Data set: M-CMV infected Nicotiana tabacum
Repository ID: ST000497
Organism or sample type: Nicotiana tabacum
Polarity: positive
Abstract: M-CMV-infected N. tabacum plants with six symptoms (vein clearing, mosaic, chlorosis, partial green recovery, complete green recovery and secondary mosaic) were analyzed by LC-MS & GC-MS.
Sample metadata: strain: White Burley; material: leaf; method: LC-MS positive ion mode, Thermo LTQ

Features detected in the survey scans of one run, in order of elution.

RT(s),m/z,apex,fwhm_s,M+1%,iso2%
316,294.3,4.2e4,3,-,-
316,729.6,2.4e4,4,-,-
316,299.3,2.2e4,2,-,-
316,696.3,6.1e4,3,40,23
316,662.0,5.0e4,2,-,-
316,854.4,2.1e4,7,-,-
316,771.7,1.9e4,12,-,-
316,308.2,1.5e4,2,-,-
316,384.1,7.1e4,3,34,-
316,306.2,3.6e4,2,-,-
316,905.2,3.0e4,8,-,-
316,739.4,2.8e4,2,53,-
316,665.6,2.8e4,3,-,-
316,262.2,2.2e4,7,-,-
316,915.7,2.0e4,2,-,-
316,478.4,2.0e4,2,-,-
316,812.3,1.7e4,4,-,-
316,928.2,1.6e4,5,-,-
316,925.9,1.5e4,3,-,-
316,864.2,1.4e4,2,46,-
317,355.2,5.3e4,3,-,-
317,909.7,4.2e4,18,-,-
317,675.4,3.7e4,3,45,-
317,697.0,3.6e4,3,-,-
317,681.8,2.9e4,3,-,-
317,882.2,2.2e4,7,-,-
317,723.6,2.0e4,4,-,-
317,962.2,2.0e4,3,-,-
317,817.8,1.9e4,2,-,-
317,616.2,1.9e4,17,-,-
317,950.9,1.8e4,4,-,-
317,383.4,1.5e4,6,-,-
317,617.8,1.4e4,8,-,-
317,914.7,1.4e4,4,-,-
317,685.5,1.4e4,11,-,-
317,643.6,2.5e4,6,-,-
317,877.9,2.2e4,3,-,-
317,193.1,1.8e4,5,-,-
317,230.2,1.8e4,3,-,-
317,929.7,1.6e4,11,-,-
317,263.3,1.4e4,4,-,-
317,285.3,1.3e4,9,-,-
318,389.5,2.8e4,3,-,-
318,768.4,1.4e4,5,-,-
318,931.3,1.4e4,6,-,-
318,679.7,1.4e4,4,-,-
318,730.7,1.3e4,7,-,-
318,327.3,5.8e4,3,-,-
318,526.7,4.2e4,2,38,-
318,743.6,2.2e4,2,-,-
318,256.3,1.5e4,11,-,-
318,890.0,1.3e4,7,-,-
319,255.3,4.1e4,2,-,-
319,578.0,4.5e4,2,-,-
319,601.4,2.0e4,3,-,-
319,567.3,1.9e4,3,58,-
319,312.2,1.8e4,4,-,-
320,882.0,3.6e4,16,-,-
320,441.4,1.6e4,7,-,-
320,535.9,1.5e4,2,-,-
320,440.6,2.6e4,3,-,-
320,310.2,2.2e4,3,-,-
320,639.3,1.6e4,2,-,-
320,687.5,1.6e4,3,-,-
321,337.8,4.8e4,4,-,-
321,522.8,3.9e4,1,48,-
321,570.2,2.6e4,2,-,-
321,853.2,1.4e4,3,-,-
321,293.3,5.8e4,3,-,-
321,960.6,3.1e4,8,-,-
321,601.0,2.1e4,2,-,-
321,901.5,1.8e4,3,-,-
321,854.9,1.6e4,2,-,-
321,334.3,1.3e4,15,-,-
321,851.1,1.3e4,2,-,-
321,462.9,1.3e4,3,-,-
322,554.8,5.7e4,2,-,-
322,421.4,4.0e4,2,28,-
322,856.1,1.5e4,4,-,-
322,878.8,1.3e4,4,-,-
322,276.2,2.1e4,11,-,-
322,975.7,2.1e4,8,-,-
322,990.8,1.3e4,4,-,-
323,551.0,4.0e4,2,-,-
323,552.0,2.6e4,2,-,-
323,409.5,2.1e4,2,-,-
323,889.6,1.7e4,3,-,-
323,264.3,1.6e4,6,-,-
323,313.4,1.6e4,9,-,-
323,857.6,1.5e4,5,-,-
323,405.4,1.4e4,6,-,-
323,828.1,1.3e4,11,-,-
323,386.0,5.5e4,2,-,-
323,404.2,3.1e4,3,-,-
323,960.0,2.5e4,3,-,-
323,369.3,2.4e4,7,-,-
323,965.2,2.3e4,5,-,-
323,637.7,2.2e4,5,-,-
323,852.8,2.1e4,5,-,-
324,390.4,2.6e4,5,-,-
324,914.4,2.6e4,6,63,-
324,319.6,1.7e4,3,-,-
324,275.3,1.6e4,4,-,-
324,719.6,1.3e4,3,-,-
324,885.7,6.7e4,12,-,-
324,391.3,3.9e4,11,-,-
324,905.6,3.2e4,7,-,-
324,878.2,2.2e4,7,-,-
324,511.5,1.9e4,1,-,-
324,392.3,1.7e4,8,-,-
324,718.7,1.6e4,3,-,-
324,928.1,1.4e4,3,82,-
324,118.9,1.3e4,4,-,-
325,633.5,6.6e4,2,-,-
325,576.6,5.7e4,2,-,-
325,879.5,5.5e4,2,-,-
325,231.2,3.7e4,2,-,-
325,638.6,3.4e4,7,-,-
325,910.7,3.2e4,8,-,-
325,206.2,3.0e4,3,-,-
325,419.4,2.9e4,2,-,-
325,582.9,2.9e4,2,-,-
325,852.0,2.7e4,10,-,-
325,465.1,2.1e4,3,-,-
325,403.1,2.0e4,2,-,-
325,715.6,2.0e4,3,47,-
325,233.2,1.5e4,4,-,-
325,999.0,1.4e4,3,-,-
325,409.3,1.3e4,3,-,-
325,744.9,1.3e4,4,-,-
325,397.2,7.2e4,3,30,-
325,300.3,6.1e4,4,-,-
325,632.4,5.2e4,6,-,-
325,854.1,3.9e4,13,55,-
325,627.7,2.5e4,2,-,-
325,464.3,2.1e4,3,-,-
325,856.5,1.6e4,10,-,-
325,407.1,1.5e4,2,-,-
325,133.2,1.4e4,2,-,-
325,684.4,1.4e4,3,-,-
325,479.8,7.2e4,2,39,-
325,629.0,3.9e4,3,-,-
325,860.8,2.3e4,12,-,-
325,297.3,2.2e4,7,-,-
325,882.8,1.8e4,6,-,-
326,286.5,5.2e4,3,-,-
326,637.7,3.3e4,4,-,-
326,518.5,2.0e4,1,54,-
326,540.6,1.6e4,4,-,-
326,826.9,1.6e4,7,-,-
326,345.4,3.9e4,3,-,-
326,853.7,2.9e4,4,-,-
326,620.6,1.8e4,2,-,-
326,945.8,1.7e4,4,-,-
326,947.3,1.5e4,2,-,-
326,619.6,1.4e4,2,-,-
326,243.5,1.4e4,4,-,-
327,605.4,3.4e4,1,-,-
327,395.4,2.7e4,3,-,-
327,353.5,2.3e4,3,-,-
327,672.5,1.7e4,2,-,-
327,837.6,1.4e4,6,-,-
327,933.8,1.3e4,3,-,-
327,295.9,3.9e4,4,-,-
327,925.0,2.3e4,3,-,-
327,531.7,2.0e4,4,-,-
327,348.3,2.0e4,2,-,-
327,858.8,1.7e4,3,-,-
327,935.9,1.5e4,8,-,-
327,833.7,1.3e4,14,-,-
327,963.8,1.3e4,5,-,-
328,765.8,3.0e4,5,-,-
328,975.5,2.4e4,7,-,-
328,907.1,1.8e4,4,-,-
328,347.7,1.8e4,3,-,-
328,685.3,1.6e4,3,-,-
328,665.8,1.6e4,3,-,-
328,931.1,1.6e4,6,-,-
328,876.7,1.4e4,3,-,-
328,696.3,4.3e4,1,71,-
328,901.8,3.5e4,7,-,-
328,269.3,3.4e4,2,-,-
328,666.5,2.7e4,2,-,-
328,270.4,2.6e4,1,-,-
328,849.7,1.9e4,3,-,-
328,536.2,1.7e4,5,-,-
328,975.0,1.6e4,2,-,-
328,160.2,1.5e4,12,-,-
328,258.2,1.5e4,6,-,-
328,367.4,1.4e4,7,-,-
328,349.4,1.3e4,3,-,-
328,893.9,1.3e4,3,-,-
328,644.8,1.3e4,6,-,-
328,299.2,5.6e4,2,-,-
328,332.3,3.0e4,2,-,-
328,889.9,2.2e4,5,-,-
328,618.0,1.8e4,8,-,-
328,918.6,1.5e4,2,-,-
328,795.6,1.4e4,2,-,-
328,977.7,1.4e4,8,74,-
329,321.4,7.1e4,4,-,-
329,322.3,5.5e4,2,-,-
329,627.1,4.7e4,2,-,-
329,315.6,4.0e4,2,-,-
329,638.4,2.3e4,3,-,-
329,621.4,2.1e4,4,46,-
329,836.8,1.7e4,12,-,-
329,602.6,1.5e4,2,-,-
329,387.5,1.4e4,3,-,-
329,575.4,1.3e4,5,-,-
329,397.2,4.2e4,2,-,-
329,578.3,3.4e4,2,-,-
329,215.2,1.9e4,2,-,-
329,925.8,1.7e4,9,92,-
330,302.3,4.7e4,7,-,-
330,950.3,1.7e4,6,-,-
330,883.6,1.5e4,6,-,-
330,864.6,1.3e4,9,-,-
330,683.3,1.3e4,2,-,-
330,671.2,1.3e4,3,-,-
330,914.0,3.8e4,6,-,-
330,314.3,2.5e4,2,-,-
330,618.7,2.2e4,4,-,-
330,747.6,1.8e4,2,-,-
330,976.7,1.7e4,9,-,-
330,794.7,1.7e4,3,-,-
330,923.0,1.6e4,8,-,-
330,856.9,1.5e4,4,-,-
331,520.4,4.1e4,2,-,-
331,900.9,3.4e4,5,-,-
331,612.4,3.1e4,7,58,-
331,902.7,3.0e4,7,-,-
331,294.4,2.9e4,2,-,-
331,586.5,2.5e4,3,41,-
331,852.7,2.2e4,4,-,-
331,640.5,2.2e4,5,-,-
331,923.8,2.1e4,8,82,-
331,679.7,1.8e4,3,-,-
331,921.6,1.6e4,4,-,-
331,999.6,1.6e4,13,-,-
331,283.3,1.5e4,8,-,-
331,899.9,1.5e4,3,-,-
331,938.5,1.4e4,3,80,-
331,819.3,1.3e4,4,-,-
331,760.7,6.8e4,6,34,-
331,384.4,5.9e4,2,34,16
331,601.4,4.8e4,4,61,-
331,555.0,4.1e4,2,-,-
331,556.0,3.7e4,1,-,-
331,847.9,3.7e4,6,-,-
331,393.3,3.5e4,2,-,-
331,815.8,3.2e4,3,-,-
331,816.8,2.8e4,3,59,-
331,861.8,2.7e4,6,-,-
331,918.3,2.3e4,7,-,-
331,328.3,2.2e4,5,-,-
331,362.1,2.2e4,4,-,-
331,667.5,2.1e4,12,-,-
331,768.5,2.1e4,6,-,-
331,895.2,2.0e4,5,-,-
331,664.6,1.9e4,29,-,-
331,855.4,1.8e4,5,-,-
331,746.8,1.8e4,3,-,-
331,826.0,1.8e4,3,-,-
331,662.7,1.7e4,8,-,-
331,950.7,1.7e4,12,73,-
331,641.8,1.7e4,15,-,-
331,680.6,1.6e4,3,-,-
331,363.1,1.6e4,5,-,-
331,928.1,1.5e4,3,-,-
331,673.9,1.5e4,3,-,-
331,940.6,1.5e4,12,77,-
331,922.0,1.4e4,4,-,-
331,843.6,1.4e4,4,-,-
331,920.3,1.4e4,3,-,-
331,937.7,1.3e4,7,-,-
331,683.7,1.3e4,10,-,-
331,440.3,1.3e4,4,-,-
331,930.6,1.3e4,4,-,-
331,463.5,1.3e4,9,-,-
331,423.3,5.4e4,3,39,-
331,583.6,3.8e4,2,-,-
331,600.5,3.6e4,4,-,-
331,933.8,3.4e4,3,64,-
331,623.6,2.5e4,2,46,-
331,863.5,2.2e4,6,-,-
331,685.6,2.1e4,5,62,-
331,810.6,1.8e4,4,-,-
331,546.3,1.8e4,2,-,-
331,565.5,1.4e4,4,-,-
331,590.7,1.4e4,3,-,-
331,718.4,1.4e4,3,-,-
331,744.6,1.4e4,6,-,-
332,677.7,4.8e4,2,36,-
332,723.8,4.6e4,2,48,-
332,326.3,2.6e4,2,-,-
332,672.3,2.3e4,3,32,-
332,671.7,2.1e4,3,-,-
332,912.0,1.8e4,10,-,-
332,719.3,1.7e4,3,-,-
332,388.3,1.6e4,4,-,-
332,784.7,1.5e4,7,-,-
332,414.5,1.3e4,10,-,-
332,370.2,4.9e4,2,30,-
332,916.4,4.0e4,10,-,-
332,687.7,1.5e4,10,-,-
332,811.7,1.5e4,2,-,-
332,502.5,1.5e4,5,-,-
332,692.6,1.4e4,2,-,-
332,716.4,1.3e4,3,-,-
333,837.1,4.8e4,4,68,-
333,585.7,2.5e4,3,-,-
333,785.7,1.8e4,4,-,-
333,458.4,1.4e4,5,-,-
333,884.9,1.8e4,15,-,-
333,610.3,1.7e4,4,-,-
333,832.8,1.5e4,14,-,-
333,228.3,2.3e4,5,-,-
333,972.9,1.8e4,9,-,-
333,827.0,1.4e4,3,-,-
334,352.4,1.9e4,2,-,-
334,703.6,3.1e4,7,40,-
334,883.5,1.6e4,3,-,-
334,375.5,1.6e4,2,-,-
334,337.5,1.3e4,13,-,-
335,906.3,2.6e4,3,-,-
335,626.6,2.1e4,3,-,-
335,609.8,1.3e4,3,-,-
335,719.7,1.9e4,3,-,-
335,606.5,1.8e4,3,-,-
335,640.9,1.7e4,5,-,-
335,715.9,1.7e4,8,-,-
335,627.6,1.4e4,7,-,-
335,637.9,1.4e4,4,-,-
335,425.5,1.4e4,4,-,-
335,422.3,1.3e4,10,-,-
336,843.8,1.9e4,4,-,-
336,892.5,2.3e4,5,91,-
336,998.8,1.9e4,4,-,-
336,802.6,1.9e4,3,-,-
336,856.4,1.7e4,5,-,-
336,965.7,1.3e4,8,95,-
337,331.6,5.5e4,3,-,-
337,887.8,5.3e4,15,-,-
337,717.7,3.7e4,3,71,-
337,337.4,3.4e4,4,-,-
337,315.3,2.7e4,2,-,-
337,878.0,2.3e4,4,-,-
337,712.4,1.8e4,3,-,-
337,839.9,1.8e4,3,-,-
337,787.8,1.6e4,6,-,-
337,729.5,1.6e4,3,-,-
337,788.7,1.5e4,4,-,-
337,688.3,1.5e4,3,-,-
337,911.7,1.5e4,4,-,-
337,713.6,1.4e4,3,-,-
337,942.8,1.4e4,2,-,-
337,809.6,1.4e4,5,-,-
337,495.8,1.4e4,3,-,-
337,867.0,7.4e4,2,54,26
337,879.5,7.2e4,2,-,-
337,904.4,6.9e4,8,74,-
337,881.2,6.3e4,12,-,-
337,789.9,6.3e4,2,-,-
337,122.9,5.1e4,2,-,-
337,907.8,5.0e4,5,65,-
337,863.8,4.7e4,2,-,-
337,909.8,4.3e4,5,-,-
337,854.0,4.3e4,4,50,-
337,915.5,3.9e4,7,-,-
337,327.4,3.8e4,2,-,-
337,351.4,3.8e4,4,-,-
337,834.7,3.7e4,4,47,-
337,931.8,3.5e4,4,-,-
337,903.5,3.4e4,6,-,-
337,820.9,3.3e4,3,57,-
337,852.1,3.3e4,5,-,-
337,799.7,3.2e4,3,40,-
337,307.4,3.0e4,3,-,-
337,849.8,3.0e4,4,-,-
337,862.8,3.0e4,5,-,-
337,259.3,2.9e4,3,-,-
337,629.1,2.9e4,2,-,-
337,845.7,2.8e4,5,71,-
337,498.7,2.8e4,2,-,-
337,866.0,2.7e4,3,-,-
337,831.8,2.6e4,3,-,-
337,919.9,2.6e4,4,-,-
337,611.8,2.5e4,2,-,-
337,836.7,2.3e4,7,-,-
337,291.1,2.2e4,2,-,-
337,882.7,2.2e4,6,-,-
337,912.6,2.2e4,11,-,-
337,896.9,2.1e4,4,-,-
337,860.9,2.1e4,3,-,-
337,716.7,2.1e4,5,-,-
337,369.4,2.0e4,3,-,-
337,313.4,2.0e4,2,-,-
337,482.5,2.0e4,4,-,-
337,925.6,1.9e4,4,-,-
